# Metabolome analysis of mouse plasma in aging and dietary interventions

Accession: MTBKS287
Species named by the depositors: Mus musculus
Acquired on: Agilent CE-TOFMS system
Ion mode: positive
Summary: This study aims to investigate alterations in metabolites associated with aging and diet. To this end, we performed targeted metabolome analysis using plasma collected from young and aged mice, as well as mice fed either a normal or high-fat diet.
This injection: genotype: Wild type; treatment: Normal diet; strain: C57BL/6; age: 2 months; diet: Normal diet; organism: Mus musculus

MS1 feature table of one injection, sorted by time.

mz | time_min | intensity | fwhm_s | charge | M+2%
66.634 | 44.76 | 4.5e3 | 7 | - | -
66.390 | 44.79 | 6.0e3 | 7 | - | -
66.662 | 44.79 | 4.2e3 | 4 | - | -
67.304 | 44.81 | 2.8e3 | 9 | - | -
66.230 | 44.82 | 8.2e3 | 10 | - | -
97.216 | 44.82 | 2.6e3 | 7 | - | -
66.000 | 44.83 | 9.0e3 | 5 | - | -
457.353 | 44.83 | 3.1e3 | 141 | - | -
135.023 | 44.83 | 3.0e3 | 8 | - | -
64.017 | 44.84 | 3.7e3 | 104 | - | -
66.432 | 44.88 | 5.7e3 | 4 | - | -
297.239 | 44.88 | 2.9e3 | 25 | - | -
66.352 | 44.91 | 6.4e3 | 5 | - | -
55.037 | 44.94 | 1.0e4 | 13 | - | -
66.230 | 44.95 | 8.6e3 | 15 | - | -
66.804 | 44.95 | 3.8e3 | 6 | - | -
66.160 | 44.96 | 1.3e4 | 13 | - | -
425.213 | 44.97 | 6.6e3 | 20 | - | -
117.010 | 44.97 | 2.6e3 | 6 | - | -
87.080 | 44.98 | 2.7e3 | 35 | - | -
65.869 | 45.03 | 1.1e4 | 7 | - | -
66.644 | 45.03 | 4.3e3 | 9 | - | -
182.033 | 45.03 | 3.3e3 | 27 | - | -
66.005 | 45.04 | 9.2e3 | 8 | - | -
66.296 | 45.05 | 7.5e3 | 5 | - | -
311.254 | 45.05 | 5.0e3 | 129 | - | -
385.291 | 45.05 | 2.7e3 | 68 | - | -
116.996 | 45.07 | 5.5e3 | 9 | - | -
84.962 | 45.07 | 3.1e3 | 86 | - | -
107.073 | 45.08 | 3.7e3 | 13 | - | -
153.031 | 45.09 | 7.2e3 | 234 | - | -
83.149 | 45.12 | 2.6e3 | 18 | - | -
66.540 | 45.13 | 5.1e3 | 6 | - | -
65.827 | 45.14 | 1.2e4 | 5 | - | -
116.991 | 45.15 | 5.2e3 | 5 | - | -
107.069 | 45.15 | 3.7e3 | 5 | - | -
87.080 | 45.15 | 2.7e3 | 5 | - | -
66.823 | 45.16 | 3.7e3 | 5 | - | -
55.037 | 45.17 | 1.1e4 | 7 | - | -
66.437 | 45.19 | 5.8e3 | 7 | - | -
164.984 | 45.19 | 2.6e3 | 13 | - | -
425.220 | 45.21 | 7.1e3 | 5 | - | -
68.997 | 45.21 | 5.8e3 | 97 | - | -
97.216 | 45.25 | 2.6e3 | 8 | - | -
66.714 | 45.29 | 4.2e3 | 8 | - | -
67.209 | 45.29 | 3.0e3 | 6 | - | -
182.033 | 45.31 | 2.9e3 | 14 | - | -
69.000 | 45.33 | 5.1e3 | 6 | - | -
67.021 | 45.35 | 3.3e3 | 5 | - | -
151.095 | 45.37 | 4.4e3 | 49 | - | -
116.991 | 45.39 | 6.0e3 | 8 | - | -
66.987 | 45.39 | 3.3e3 | 4 | - | -
107.073 | 45.41 | 3.8e3 | 25 | - | -
135.027 | 45.41 | 2.9e3 | 34 | - | -
66.160 | 45.42 | 1.3e4 | 21 | - | -
66.738 | 45.44 | 4.1e3 | 6 | - | -
297.239 | 45.45 | 2.8e3 | 16 | - | -
425.220 | 45.47 | 6.9e3 | 23 | - | -
66.865 | 45.48 | 3.5e3 | 6 | - | -
87.080 | 45.49 | 2.6e3 | 20 | - | -
66.926 | 45.51 | 3.4e3 | 4 | - | -
65.953 | 45.53 | 9.2e3 | 4 | - | -
162.995 | 45.53 | 4.8e3 | 102 | - | -
66.870 | 45.53 | 3.4e3 | 6 | - | -
66.841 | 45.54 | 3.3e3 | 5 | - | -
66.540 | 45.55 | 4.9e3 | 5 | - | -
66.766 | 45.57 | 3.7e3 | 6 | - | -
55.037 | 45.62 | 1.1e4 | 32 | - | -
87.081 | 45.64 | 2.6e3 | 13 | - | -
182.033 | 45.65 | 3.0e3 | 9 | - | -
117.009 | 45.65 | 2.7e3 | 7 | - | -
67.323 | 45.66 | 2.6e3 | 5 | - | -
66.841 | 45.67 | 3.6e3 | 6 | - | -
377.330 | 45.67 | 3.3e3 | 134 | - | -
107.073 | 45.73 | 4.0e3 | 9 | - | -
182.038 | 45.73 | 2.6e3 | 5 | - | -
69.000 | 45.76 | 5.1e3 | 5 | - | -
165.063 | 45.79 | 4.9e3 | 128 | - | -
135.027 | 45.79 | 3.0e3 | 17 | - | -
66.775 | 45.84 | 4.0e3 | 9 | - | -
66.846 | 45.88 | 3.6e3 | 7 | - | -
66.926 | 45.88 | 3.4e3 | 9 | - | -
66.573 | 45.89 | 4.8e3 | 5 | - | -
182.033 | 45.89 | 3.3e3 | 38 | - | -
297.239 | 45.92 | 2.7e3 | 39 | - | -
66.160 | 45.93 | 1.3e4 | 11 | - | -
68.996 | 45.93 | 6.2e3 | 9 | - | -
66.870 | 45.93 | 3.4e3 | 6 | - | -
129.034 | 45.94 | 2.8e3 | 83 | - | -
67.026 | 45.96 | 3.3e3 | 13 | - | -
425.220 | 45.98 | 7.2e3 | 16 | - | -
67.389 | 45.98 | 2.6e3 | 3 | - | -
151.088 | 46.03 | 4.2e3 | 5 | - | -
68.020 | 46.04 | 4.1e3 | 21 | - | -
64.980 | 46.04 | 2.9e3 | 4 | - | -
67.285 | 46.05 | 2.7e3 | 5 | - | -
66.503 | 46.06 | 5.2e3 | 7 | - | -
107.073 | 46.06 | 3.8e3 | 19 | - | -
66.766 | 46.06 | 3.7e3 | 8 | - | -
425.220 | 46.07 | 6.8e3 | 6 | - | -
